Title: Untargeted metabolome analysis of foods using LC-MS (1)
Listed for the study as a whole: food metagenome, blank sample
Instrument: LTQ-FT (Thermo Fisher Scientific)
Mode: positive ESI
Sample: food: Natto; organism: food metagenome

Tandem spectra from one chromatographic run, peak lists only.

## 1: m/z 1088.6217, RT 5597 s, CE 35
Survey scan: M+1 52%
1070.6860; 21 | 1060.6963; 23 | 1016.6729; 26 | 1000.3518; 5 | 990.8469; 10 | 975.6149; 24 | 955.8381; 3 | 920.5684; 4 | 878.7867; 3 | 862.6581; 5 | 844.5433; 100 | 772.5292; 13 | 747.5170; 6 | 723.4906; 61 | 648.1086; 4 | 610.4753; 9 | 592.8049; 3 | 479.3512; 17

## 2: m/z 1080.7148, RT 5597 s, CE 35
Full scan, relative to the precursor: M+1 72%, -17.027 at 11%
1063.7554; 100 | 1062.6233; 22 | 1057.9875; 22 | 1017.8811; 34 | 896.6045; 28 | 867.2928; 12 | 764.4331; 16 | 739.8066; 19 | 668.4706; 30 | 667.5037; 30 | 624.0836; 13 | 569.1852; 17 | 568.4244; 75 | 554.3660; 11 | 456.1751; 27 | 455.2427; 13 | 441.4174; 15 | 352.1131; 12

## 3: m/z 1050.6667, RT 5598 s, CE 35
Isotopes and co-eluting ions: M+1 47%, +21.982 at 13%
1032.6996; 58 | 1032.0951; 12 | 1014.6549; 5 | 919.4965; 28 | 901.4381; 6 | 891.2758; 9 | 822.5885; 5 | 806.3802; 9 | 691.3763; 20 | 685.5010; 100 | 673.3289; 8 | 667.5157; 8 | 610.4535; 6 | 592.3605; 19 | 554.2914; 7 | 479.2777; 8 | 441.3120; 7 | 366.2690; 6

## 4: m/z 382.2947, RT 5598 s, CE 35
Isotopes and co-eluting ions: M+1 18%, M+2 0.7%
364.3330; 100 | 346.3290; 4 | 336.2602; 15 | 263.1839; 16 | 120.0069; 20

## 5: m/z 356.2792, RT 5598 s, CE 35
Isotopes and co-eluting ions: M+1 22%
339.3200; 9 | 338.3041; 100 | 320.2378; 4 | 314.8291; 10 | 310.3788; 28 | 269.1516; 15 | 251.2606; 13 | 163.0777; 5 | 149.1919; 3 | 120.0511; 5 | 105.9169; 44

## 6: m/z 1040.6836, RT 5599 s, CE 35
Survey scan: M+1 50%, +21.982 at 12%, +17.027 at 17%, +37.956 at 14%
962.8832; 52 | 915.6837; 68 | 831.3209; 63 | 745.8426; 56 | 689.6857; 31 | 684.5729; 86 | 681.1713; 100 | 679.4557; 31 | 673.3767; 53 | 453.2772; 75

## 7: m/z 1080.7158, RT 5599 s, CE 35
1063.6810; 100 | 1062.6718; 73 | 1008.4366; 15 | 896.6698; 17 | 895.6700; 42 | 877.9581; 14 | 740.5327; 35 | 739.5260; 44 | 668.4458; 66 | 667.3878; 64 | 650.6209; 18 | 649.2406; 29 | 569.2316; 51 | 568.3054; 53 | 455.3537; 40 | 441.4247; 25 | 343.2407; 16 | 342.1623; 33

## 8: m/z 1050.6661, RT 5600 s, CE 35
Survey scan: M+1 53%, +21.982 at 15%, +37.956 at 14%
1032.4778; 79 | 1014.4375; 5 | 919.4843; 30 | 901.3555; 5 | 891.4163; 12 | 822.4236; 6 | 806.2325; 9 | 788.4528; 5 | 691.2758; 19 | 685.4285; 100 | 673.4102; 12 | 667.4946; 8 | 592.2219; 18 | 574.2307; 5 | 554.4589; 7 | 479.2837; 9 | 441.3262; 9 | 366.2736; 5

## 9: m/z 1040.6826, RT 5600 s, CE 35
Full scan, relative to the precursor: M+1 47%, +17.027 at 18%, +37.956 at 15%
1040.6774; 15 | 1024.4580; 43 | 1023.6760; 100 | 936.5596; 75 | 922.8079; 36 | 906.0673; 60 | 815.5457; 82 | 799.2258; 25 | 763.5049; 11 | 753.3870; 65 | 703.5369; 74 | 693.6900; 54 | 681.3232; 75 | 611.7781; 48 | 595.4506; 37 | 536.1691; 16 | 507.4217; 43 | 369.1640; 19

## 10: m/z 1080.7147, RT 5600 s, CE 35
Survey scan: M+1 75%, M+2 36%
1062.7588; 100 | 1016.7815; 57 | 1016.1750; 10 | 1008.5846; 15 | 895.5968; 17 | 877.3730; 20 | 764.3867; 33 | 757.3971; 10 | 739.5771; 23 | 725.7587; 11 | 721.5646; 14 | 667.2886; 91 | 649.4999; 19 | 568.2786; 65 | 550.4126; 28 | 455.0378; 29 | 441.2390; 21 | 342.1414; 25

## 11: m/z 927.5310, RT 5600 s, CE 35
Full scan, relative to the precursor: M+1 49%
908.7221; 48 | 892.0073; 66 | 812.3905; 52 | 811.2318; 72 | 781.3329; 65 | 770.4682; 48 | 769.8079; 85 | 752.8375; 41 | 721.8720; 100 | 715.1116; 52 | 699.3082; 60 | 653.7443; 45 | 603.3544; 46 | 601.2729; 38 | 558.6611; 25 | 533.7210; 30 | 483.8979; 57 | 425.4901; 34

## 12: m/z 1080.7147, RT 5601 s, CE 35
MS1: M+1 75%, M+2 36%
1063.7338; 100 | 1062.8763; 26 | 1045.1542; 15 | 1017.8782; 27 | 878.3989; 12 | 852.6621; 23 | 668.5071; 30 | 667.5598; 27 | 665.6136; 15 | 650.5320; 12 | 649.3896; 20 | 568.9890; 35 | 554.4720; 31 | 551.3484; 27 | 456.3388; 19 | 455.1351; 21 | 425.7118; 18 | 342.3883; 25

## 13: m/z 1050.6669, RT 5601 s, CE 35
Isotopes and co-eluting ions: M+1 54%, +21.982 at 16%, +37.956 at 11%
1032.6434; 53 | 1032.0323; 10 | 1014.8193; 4 | 919.3627; 35 | 901.4124; 5 | 891.5782; 10 | 822.4722; 5 | 806.3242; 11 | 691.3760; 21 | 685.4309; 100 | 673.3937; 7 | 667.4058; 10 | 592.2933; 17 | 554.3075; 7 | 479.2249; 5 | 441.3553; 8 | 423.3155; 4 | 366.3090; 6

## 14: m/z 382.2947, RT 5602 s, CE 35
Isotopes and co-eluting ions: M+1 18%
365.4110; 100 | 364.3413; 64 | 337.2461; 13 | 336.2976; 13 | 299.2988; 4 | 298.3064; 5 | 264.2376; 14 | 263.2674; 14 | 245.2063; 11 | 161.1012; 3 | 120.9941; 7 | 120.0002; 29

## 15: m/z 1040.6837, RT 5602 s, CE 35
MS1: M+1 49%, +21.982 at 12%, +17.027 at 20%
1024.2773; 100 | 980.7026; 25 | 893.0112; 37 | 879.8540; 14 | 876.6968; 54 | 798.6215; 27 | 717.8960; 65 | 682.5741; 27 | 626.1978; 66 | 596.6031; 18 | 595.1880; 98 | 565.2228; 74

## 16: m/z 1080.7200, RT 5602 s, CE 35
1062.7507; 100 | 1016.7969; 31 | 1015.6865; 16 | 1008.4878; 9 | 895.4586; 27 | 877.4916; 16 | 836.5879; 12 | 835.6639; 18 | 764.4473; 12 | 739.5228; 27 | 667.2692; 69 | 649.3734; 18 | 568.3997; 64 | 550.3109; 14 | 455.0396; 24 | 441.3821; 18 | 437.4319; 9 | 342.2308; 15

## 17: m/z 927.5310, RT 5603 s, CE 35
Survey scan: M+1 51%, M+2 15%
909.6022; 77 | 908.0172; 97 | 899.3623; 53 | 883.8057; 31 | 881.7993; 28 | 877.7142; 61 | 814.8449; 45 | 780.8972; 100 | 774.9240; 27 | 716.6096; 31 | 667.9980; 55 | 655.7151; 23 | 629.1525; 31 | 290.3048; 38

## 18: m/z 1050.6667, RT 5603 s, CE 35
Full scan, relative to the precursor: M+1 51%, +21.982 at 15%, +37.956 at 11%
1033.5658; 54 | 1032.5398; 57 | 920.4651; 19 | 919.4882; 35 | 891.4537; 9 | 692.3951; 13 | 691.3506; 20 | 686.5128; 42 | 685.4397; 100 | 673.2595; 7 | 667.4786; 11 | 610.4554; 9 | 593.3849; 7 | 592.2963; 19 | 554.3579; 9 | 479.2101; 9 | 441.2985; 10 | 366.2432; 7

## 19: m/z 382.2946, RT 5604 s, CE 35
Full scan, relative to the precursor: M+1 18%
365.3377; 100 | 347.3728; 10 | 337.3754; 15 | 336.3761; 6 | 319.2999; 5 | 285.0832; 3 | 264.2276; 14 | 263.2106; 13 | 246.2837; 13 | 245.2171; 7 | 120.9509; 5 | 119.9074; 32

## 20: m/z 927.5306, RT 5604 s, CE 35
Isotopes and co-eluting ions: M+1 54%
909.6224; 53 | 908.7826; 59 | 895.3163; 36 | 891.2641; 66 | 885.7478; 40 | 829.9468; 93 | 818.4623; 29 | 817.2351; 36 | 814.8209; 29 | 769.1068; 26 | 765.4225; 21 | 758.2788; 56 | 681.7078; 47 | 623.6672; 56 | 614.7100; 100 | 591.2231; 29 | 425.4784; 33 | 407.4291; 34

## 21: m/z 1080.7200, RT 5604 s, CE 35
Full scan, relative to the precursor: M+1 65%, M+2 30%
1062.8115; 100 | 1062.0974; 12 | 1017.0345; 15 | 1016.3745; 31 | 1008.6560; 14 | 895.4927; 28 | 836.6599; 19 | 835.6943; 20 | 764.2678; 14 | 739.4696; 35 | 667.4296; 74 | 649.5185; 14 | 568.2770; 57 | 554.3766; 15 | 550.2357; 16 | 455.2159; 36 | 441.4142; 19 | 342.0273; 12

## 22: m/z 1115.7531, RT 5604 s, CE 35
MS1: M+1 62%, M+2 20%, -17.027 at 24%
1097.7200; 19 | 1096.6870; 53 | 1079.6113; 44 | 1071.4155; 28 | 1027.5356; 100 | 984.3907; 30 | 917.4956; 25 | 912.9780; 37 | 700.9994; 83 | 664.5156; 60

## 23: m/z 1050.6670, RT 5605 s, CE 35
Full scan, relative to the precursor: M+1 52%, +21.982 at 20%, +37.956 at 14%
1033.5872; 38 | 1032.5491; 50 | 920.3997; 15 | 919.4585; 24 | 892.4858; 7 | 891.4120; 6 | 822.2950; 6 | 806.4180; 8 | 692.2784; 10 | 691.1574; 16 | 686.5049; 32 | 685.4479; 100 | 673.3000; 9 | 667.4456; 12 | 592.2831; 14 | 570.4038; 6 | 479.2132; 9 | 441.3130; 7

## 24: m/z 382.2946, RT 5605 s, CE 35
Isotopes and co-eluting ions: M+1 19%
365.3308; 92 | 364.3029; 100 | 347.3377; 5 | 346.3403; 8 | 337.3095; 11 | 336.4117; 20 | 298.3709; 8 | 264.1546; 14 | 263.2019; 19 | 246.2525; 13 | 245.2124; 22 | 120.9609; 5 | 119.9042; 36

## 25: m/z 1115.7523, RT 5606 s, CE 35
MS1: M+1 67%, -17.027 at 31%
1097.8691; 31 | 1072.0261; 100 | 983.7360; 50 | 966.4854; 68 | 951.6326; 21 | 931.6683; 15 | 929.4346; 45 | 827.9799; 56 | 823.9647; 10 | 818.6012; 17 | 782.6812; 37 | 740.3717; 12 | 734.8307; 14 | 696.6162; 23 | 685.2216; 27 | 645.8142; 50 | 324.9424; 13

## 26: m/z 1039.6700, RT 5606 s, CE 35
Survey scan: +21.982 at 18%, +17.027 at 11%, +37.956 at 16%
1021.6406; 100 | 1012.0103; 28 | 923.7614; 30 | 909.7126; 44 | 811.5007; 35 | 797.4674; 22 | 795.7043; 22 | 702.5526; 36 | 698.3518; 51 | 682.6295; 21 | 681.3995; 27 | 679.3340; 28 | 673.1696; 29 | 668.6165; 22 | 520.8749; 21 | 382.2368; 27 | 359.3079; 22 | 338.1536; 24

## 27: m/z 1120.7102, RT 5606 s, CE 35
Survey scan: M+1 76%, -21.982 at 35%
1102.7131; 16 | 1048.7365; 14 | 950.5474; 3 | 804.6226; 100 | 779.6742; 77 | 778.9956; 4 | 732.6122; 7 | 707.5616; 4 | 463.2182; 9 | 391.3612; 7

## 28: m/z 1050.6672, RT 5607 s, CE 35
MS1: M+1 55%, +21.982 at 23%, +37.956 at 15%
1033.6115; 69 | 1032.5365; 43 | 920.4999; 25 | 919.4275; 30 | 892.3966; 9 | 891.4194; 13 | 806.4698; 9 | 692.3142; 13 | 691.2932; 19 | 686.4949; 50 | 685.4639; 100 | 674.4346; 9 | 610.3591; 12 | 593.2849; 14 | 592.3245; 14 | 554.3363; 11 | 479.2461; 16 | 441.2793; 11

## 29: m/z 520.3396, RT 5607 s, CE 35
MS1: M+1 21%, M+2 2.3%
502.4028; 100 | 184.0345; 15

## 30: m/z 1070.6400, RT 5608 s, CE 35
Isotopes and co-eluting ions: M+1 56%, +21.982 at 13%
1052.5115; 36 | 1006.5898; 9 | 970.4810; 12 | 964.9104; 9 | 957.6737; 19 | 939.6033; 27 | 842.5223; 13 | 826.5570; 11 | 719.4052; 100 | 701.3765; 22 | 570.5590; 13 | 560.4454; 13 | 528.1843; 11 | 506.1926; 10 | 475.2738; 23 | 454.4088; 10 | 441.3619; 22 | 324.8982; 9

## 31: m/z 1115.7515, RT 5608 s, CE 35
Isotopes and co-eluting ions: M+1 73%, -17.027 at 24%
1097.9373; 26 | 1097.2144; 72 | 1095.0358; 18 | 1079.6661; 41 | 1069.9213; 19 | 1051.7880; 80 | 1042.2717; 19 | 995.5266; 17 | 966.1106; 23 | 963.8746; 16 | 953.9761; 89 | 940.5142; 17 | 933.5807; 100 | 931.3074; 17 | 929.7971; 19 | 916.1296; 91 | 807.6510; 60 | 767.4314; 46

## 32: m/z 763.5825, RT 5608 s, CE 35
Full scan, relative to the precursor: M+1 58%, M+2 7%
746.1801; 44 | 745.3303; 100 | 729.2757; 36 | 720.0446; 18 | 719.2286; 26 | 708.9575; 24 | 675.4641; 17 | 658.2918; 17 | 650.0231; 18 | 624.0236; 39 | 604.6718; 19 | 600.7940; 23 | 594.6668; 25 | 590.5657; 21 | 545.6142; 31 | 466.4708; 23 | 451.2891; 14 | 414.4290; 20

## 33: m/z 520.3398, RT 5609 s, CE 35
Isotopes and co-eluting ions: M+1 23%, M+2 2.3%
502.4452; 100 | 183.9921; 20

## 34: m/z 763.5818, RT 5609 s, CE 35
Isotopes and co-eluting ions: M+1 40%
745.7122; 100 | 735.4385; 30 | 733.8411; 38 | 727.2128; 19 | 719.3175; 19 | 716.9249; 43 | 699.5159; 25 | 692.4781; 20 | 664.7600; 29 | 642.9221; 23 | 631.4606; 37 | 622.7942; 64 | 574.3391; 29 | 501.1658; 24 | 486.9679; 51 | 457.5067; 25 | 451.0565; 24 | 406.2976; 24

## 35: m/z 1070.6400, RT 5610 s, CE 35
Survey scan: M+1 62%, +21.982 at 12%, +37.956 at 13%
1052.6230; 39 | 1051.7532; 8 | 1042.6752; 4 | 1006.5662; 42 | 988.5942; 11 | 957.3455; 18 | 939.4722; 27 | 844.3381; 7 | 842.5317; 8 | 826.4067; 11 | 719.4816; 100 | 701.5853; 12 | 693.4772; 5 | 655.0894; 7 | 596.3733; 4 | 588.3973; 6 | 566.2966; 4 | 475.2898; 14

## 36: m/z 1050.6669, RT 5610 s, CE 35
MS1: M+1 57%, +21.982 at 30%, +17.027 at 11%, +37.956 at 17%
1034.6343; 100 | 1033.7761; 48 | 1024.3408; 9 | 921.2988; 32 | 920.4811; 24 | 893.6625; 13 | 892.7494; 9 | 822.5017; 8 | 693.4930; 11 | 692.3165; 13 | 687.5533; 45 | 686.4921; 89 | 685.3757; 59 | 594.3511; 10 | 593.3875; 18 | 592.6569; 11 | 508.9501; 14 | 441.3219; 8

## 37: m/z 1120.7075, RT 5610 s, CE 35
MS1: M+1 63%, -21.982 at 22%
1102.9104; 11 | 1048.6438; 11 | 804.5621; 100 | 779.5847; 69 | 732.7147; 9 | 707.6093; 4 | 463.4321; 20 | 391.3516; 6

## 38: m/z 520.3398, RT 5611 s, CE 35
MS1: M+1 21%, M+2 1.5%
502.5175; 100 | 184.0016; 17

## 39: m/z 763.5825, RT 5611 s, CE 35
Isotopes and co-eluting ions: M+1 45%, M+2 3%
746.7617; 26 | 745.4308; 100 | 696.7493; 24 | 682.0614; 21 | 673.6824; 46 | 653.9944; 15 | 633.4816; 12 | 631.4835; 12 | 621.6823; 22 | 602.8151; 23 | 552.0961; 13 | 437.2124; 11 | 429.3608; 20 | 426.0400; 16 | 411.2839; 16 | 405.3549; 30 | 366.0437; 12 | 347.3114; 19

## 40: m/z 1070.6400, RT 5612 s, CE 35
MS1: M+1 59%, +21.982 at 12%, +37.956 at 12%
1052.7455; 35 | 1052.0614; 12 | 1042.3462; 8 | 1006.5920; 43 | 957.4935; 26 | 939.4487; 30 | 911.4452; 5 | 842.4607; 13 | 826.4846; 6 | 719.3716; 100 | 711.3193; 8 | 701.5201; 15 | 693.5082; 5 | 655.5396; 6 | 596.5040; 5 | 588.1901; 8 | 570.2794; 6 | 475.4052; 12

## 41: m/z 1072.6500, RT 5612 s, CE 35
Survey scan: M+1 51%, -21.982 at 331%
1054.5967; 18 | 1053.5989; 7 | 1044.7321; 10 | 1008.6169; 6 | 1007.7670; 5 | 1000.6233; 21 | 959.7395; 31 | 958.9564; 5 | 941.4364; 6 | 904.6802; 7 | 828.5619; 100 | 756.7112; 21 | 721.3931; 14 | 720.3613; 12 | 719.4421; 6 | 707.6312; 48 | 594.5972; 14 | 463.4070; 16

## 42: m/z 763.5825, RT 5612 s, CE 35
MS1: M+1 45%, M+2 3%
746.3224; 100 | 742.5519; 46 | 741.2985; 53 | 734.6999; 31 | 722.3113; 24 | 720.4124; 22 | 703.8425; 55 | 636.5070; 25 | 635.8702; 39 | 631.4438; 37 | 606.2653; 23 | 601.6349; 31 | 596.4214; 22 | 590.5651; 24 | 574.8282; 64 | 573.3201; 34 | 565.5977; 24 | 454.1349; 32

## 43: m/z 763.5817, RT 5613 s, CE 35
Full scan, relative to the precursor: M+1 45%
754.9970; 10 | 747.5945; 14 | 746.5881; 100 | 732.7025; 40 | 718.6881; 12 | 717.6014; 17 | 716.3997; 25 | 701.3857; 23 | 690.3461; 21 | 677.1830; 41 | 652.7453; 12 | 615.5942; 25 | 607.4932; 11 | 573.6599; 78 | 560.3908; 12 | 464.1661; 12 | 447.3347; 18 | 418.3615; 24

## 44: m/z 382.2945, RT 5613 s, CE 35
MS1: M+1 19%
367.3199; 3 | 366.3575; 100 | 364.3177; 6 | 348.2679; 5 | 342.1736; 5 | 338.3548; 22 | 300.3088; 6 | 299.1556; 5 | 287.3583; 4 | 265.3177; 9 | 263.3100; 6 | 187.0203; 3 | 122.0926; 9 | 120.9929; 10 | 120.0043; 28

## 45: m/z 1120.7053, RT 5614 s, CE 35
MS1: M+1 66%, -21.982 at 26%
1102.7471; 20 | 1048.7200; 11 | 804.5594; 100 | 779.5708; 61 | 732.5461; 13 | 463.2838; 11

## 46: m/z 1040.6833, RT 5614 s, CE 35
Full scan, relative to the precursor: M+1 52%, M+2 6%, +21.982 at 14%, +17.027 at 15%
1024.7228; 100 | 1007.9008; 26 | 988.0229; 30 | 978.7698; 24 | 911.4170; 29 | 893.0291; 33 | 814.8137; 23 | 800.8149; 29 | 798.1632; 39 | 778.0637; 29 | 719.5862; 83 | 686.6937; 67 | 667.6271; 27 | 660.3598; 49 | 602.5314; 30 | 591.7704; 52 | 555.1938; 21 | 366.1668; 21

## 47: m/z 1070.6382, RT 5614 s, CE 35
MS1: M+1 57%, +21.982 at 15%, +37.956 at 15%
1054.6599; 20 | 1053.6390; 12 | 1044.7351; 8 | 1008.6547; 11 | 1007.7646; 9 | 1000.6921; 18 | 959.6952; 37 | 958.7324; 8 | 941.6191; 7 | 828.6364; 100 | 756.5869; 9 | 730.5874; 10 | 721.3938; 22 | 720.4315; 18 | 707.5745; 67 | 685.6556; 11 | 594.4028; 15 | 463.4144; 14

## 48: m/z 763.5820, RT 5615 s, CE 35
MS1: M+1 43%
746.5007; 100 | 728.0575; 38 | 720.2197; 20 | 711.7299; 16 | 646.8282; 6 | 637.1855; 8 | 608.2443; 10 | 593.3873; 14 | 592.6915; 37 | 591.6950; 6 | 510.2556; 7 | 444.8803; 7 | 376.2139; 11 | 351.3037; 19 | 262.9169; 12 | 229.8745; 9

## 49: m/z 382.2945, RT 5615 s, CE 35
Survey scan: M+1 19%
366.3426; 100 | 364.3183; 7 | 348.3613; 6 | 347.3123; 4 | 338.2911; 13 | 300.3123; 4 | 299.3470; 8 | 265.2012; 10 | 264.1903; 8 | 263.2383; 5 | 247.2836; 10 | 246.1519; 7 | 245.3088; 8 | 122.0130; 5 | 120.9886; 8 | 119.9965; 18

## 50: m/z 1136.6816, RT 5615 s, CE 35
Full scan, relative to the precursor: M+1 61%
1118.8464; 9 | 1064.6970; 9 | 966.8374; 4 | 820.5942; 100 | 795.6683; 37 | 794.9894; 5 | 748.6522; 5 | 723.0110; 6 | 479.2505; 6

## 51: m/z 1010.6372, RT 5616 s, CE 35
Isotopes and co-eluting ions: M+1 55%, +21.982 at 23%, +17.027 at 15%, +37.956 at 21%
992.6029; 100 | 974.6523; 6 | 879.5804; 4 | 673.5614; 6 | 672.5289; 3

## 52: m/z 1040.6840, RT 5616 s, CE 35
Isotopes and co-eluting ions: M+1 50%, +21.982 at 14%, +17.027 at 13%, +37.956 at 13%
1024.5330; 100 | 978.3267; 10 | 963.9465; 11 | 940.1144; 38 | 939.1138; 17 | 929.2449; 59 | 912.8807; 15 | 907.2295; 10 | 814.6027; 44 | 719.3421; 37 | 705.3816; 36 | 683.6003; 25 | 667.3540; 15 | 594.2550; 42 | 583.3970; 21 | 493.3202; 35 | 475.3717; 11 | 306.3728; 12

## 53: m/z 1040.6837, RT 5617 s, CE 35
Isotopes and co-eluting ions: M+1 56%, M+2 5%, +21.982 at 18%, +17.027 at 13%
1022.7649; 100 | 1021.7649; 42 | 1004.8894; 33 | 993.9924; 53 | 909.6239; 69 | 855.9514; 41 | 847.3289; 31 | 817.0162; 51 | 811.4098; 26 | 810.5519; 43 | 768.1198; 29 | 716.5282; 31 | 595.3959; 29 | 569.4427; 35 | 552.4281; 29 | 485.5844; 28 | 356.0692; 43 | 328.3362; 41

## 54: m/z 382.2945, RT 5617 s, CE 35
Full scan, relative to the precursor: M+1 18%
366.3600; 100 | 364.3567; 3 | 348.2526; 10 | 346.8488; 5 | 338.3870; 7 | 300.3324; 4 | 247.0151; 3 | 245.2529; 5 | 122.0940; 4 | 120.9664; 8 | 119.9050; 18

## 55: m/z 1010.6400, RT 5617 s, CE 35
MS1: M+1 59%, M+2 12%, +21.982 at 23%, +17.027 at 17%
992.6509; 100 | 974.5122; 5 | 897.6375; 4 | 879.5319; 7 | 861.5251; 3 | 673.3807; 17 | 651.4863; 3

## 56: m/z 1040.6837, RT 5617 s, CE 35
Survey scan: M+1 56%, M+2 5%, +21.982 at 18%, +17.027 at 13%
1024.9055; 55 | 1024.2477; 51 | 1006.7186; 14 | 993.6914; 20 | 978.7334; 53 | 929.7960; 19 | 927.5575; 14 | 893.5072; 35 | 797.3055; 13 | 719.4742; 100 | 705.4604; 46 | 702.6433; 14 | 691.5453; 22 | 614.3950; 12 | 594.7790; 12 | 592.3562; 15 | 376.3911; 19 | 319.1350; 15

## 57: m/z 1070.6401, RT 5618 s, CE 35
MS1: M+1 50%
1053.5588; 36 | 1052.6353; 25 | 1007.6882; 30 | 1006.5731; 28 | 958.2489; 7 | 957.5665; 11 | 940.5444; 16 | 939.4991; 16 | 844.2987; 7 | 827.3773; 7 | 826.2487; 11 | 720.4023; 52 | 719.3986; 100 | 701.3062; 7 | 655.4375; 10 | 637.4026; 7 | 588.4613; 10 | 475.3175; 12

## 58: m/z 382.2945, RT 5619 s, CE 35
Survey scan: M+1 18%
364.3329; 100 | 346.3984; 9 | 336.3900; 13 | 298.3046; 5 | 263.1840; 21 | 245.2543; 15 | 119.9694; 25

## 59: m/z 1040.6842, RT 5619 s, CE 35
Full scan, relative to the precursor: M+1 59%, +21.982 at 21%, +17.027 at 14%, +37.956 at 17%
1022.5511; 55 | 1021.7546; 100 | 946.2521; 28 | 926.8660; 30 | 749.2974; 43 | 716.4822; 32 | 703.4506; 92 | 701.8994; 51 | 700.7455; 45 | 699.5941; 36 | 685.5089; 35 | 674.9875; 32 | 670.7913; 44 | 600.4763; 33 | 579.1512; 31 | 566.3397; 26 | 471.1062; 51 | 338.2904; 29

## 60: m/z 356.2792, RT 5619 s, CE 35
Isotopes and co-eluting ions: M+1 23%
338.3533; 100 | 337.2153; 3 | 310.3302; 19 | 272.3338; 5 | 269.2139; 15 | 251.2889; 27 | 233.2828; 13 | 185.0606; 4 | 105.9700; 41
